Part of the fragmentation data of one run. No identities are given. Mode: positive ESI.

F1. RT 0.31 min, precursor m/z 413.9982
Product m/z;Rel. Int.
414.001;46
349.857;23
316.995;114
316.008;26
306.994;1000
289.966;40
288.983;521
263.979;29
256.975;28
214.963;161
199.990;310
198.985;29
196.953;38
187.107;27
186.967;23
184.073;83
181.980;281
130.106;23
129.103;23
110.071;30
104.107;27
70.066;180

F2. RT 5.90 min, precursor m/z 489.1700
Product m/z;Rel. Int.
471.159;1000
440.075;64
417.406;63
415.134;270
357.330;75
335.167;667
333.150;109
226.941;516
188.925;106
69.996;48
65.012;51

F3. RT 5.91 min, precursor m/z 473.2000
Product m/z;Rel. Int.
473.199;1000
455.187;286
337.206;379
323.342;61
319.194;350
247.298;58
234.866;59
228.977;107
210.968;235
172.952;316
161.144;70
154.942;125
104.107;114
71.058;64
64.034;49

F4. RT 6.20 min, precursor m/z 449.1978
Product m/z;Rel. Int.
449.198;1000
431.187;109
411.183;20
393.172;84
375.161;29
331.216;20
313.205;56
246.990;65
230.994;8
228.979;435
214.963;9
212.984;21
210.968;370
195.969;18
192.958;35
190.963;248
172.953;741
154.942;347
136.931;104

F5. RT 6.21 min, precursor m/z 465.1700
Product m/z;Rel. Int.
465.171;214
409.142;44
244.951;286
226.941;1000
208.930;45
188.925;352
170.914;72
104.107;30

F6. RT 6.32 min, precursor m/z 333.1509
Product m/z;Rel. Int.
333.152;1000
331.136;681
329.120;173
285.132;102
283.115;334
281.099;200
279.083;62
275.073;53
227.053;93
215.053;91
213.038;49
203.053;83
201.037;87
200.028;36
189.037;49
165.971;49
165.000;66
151.021;36
93.070;65
90.948;72
72.937;70
55.935;46

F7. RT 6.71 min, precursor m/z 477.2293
Product m/z;Rel. Int.
477.229;1000
459.217;86
421.203;77
403.195;73
350.870;42
341.237;93
246.989;162
228.979;506
210.968;423
190.963;256
172.952;928
154.942;392
136.932;77
58.078;38
52.973;36

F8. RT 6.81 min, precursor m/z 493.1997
Product m/z;Rel. Int.
493.202;159
475.191;24
437.177;46
419.165;36
339.291;43
267.968;18
244.951;340
227.943;26
226.941;1000
214.940;31
208.930;82
188.925;440
170.914;153
155.011;33
146.974;24
109.101;22
97.101;20
95.086;40
83.086;22
81.070;32
71.086;25
67.055;27

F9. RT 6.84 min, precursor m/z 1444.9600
Product m/z;Rel. Int.
1088.752;27
703.832;29
482.325;565
464.314;254
421.272;41
372.309;24
341.306;1000
310.310;47
307.215;28
162.108;23
155.011;34
127.926;22
82.045;20
62.061;310

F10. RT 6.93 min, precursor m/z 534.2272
Product m/z;Rel. Int.
511.211;75
493.203;274
491.186;26
419.165;36
295.304;20
244.951;360
228.197;19
226.941;1000
216.179;18
208.930;87
188.925;338
184.074;20
170.915;109
152.903;20
106.050;35
104.107;70
88.039;30
81.070;35
71.086;38
69.070;23
60.045;21
57.070;42

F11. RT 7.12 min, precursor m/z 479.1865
Product m/z;Rel. Int.
479.187;72
423.160;60
258.967;387
240.956;1000
224.062;42
202.940;791
189.859;41
184.930;247
153.972;41
137.993;43
57.070;53

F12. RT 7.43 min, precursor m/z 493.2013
Product m/z;Rel. Int.
493.200;130
437.175;89
389.157;75
358.159;66
357.153;129
272.984;427
271.047;66
254.972;1000
244.952;143
226.941;667
216.956;673
198.945;97
195.011;59
188.926;418
170.915;108
146.126;64
115.139;62
96.110;57
77.988;49
71.086;66

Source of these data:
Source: Mus musculus
Instrument: Q Exactive
Extract: methanol-water (1:1)
Method: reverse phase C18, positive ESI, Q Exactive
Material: ileum
Data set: ABX 3D Mouse Plates 1-16
MassIVE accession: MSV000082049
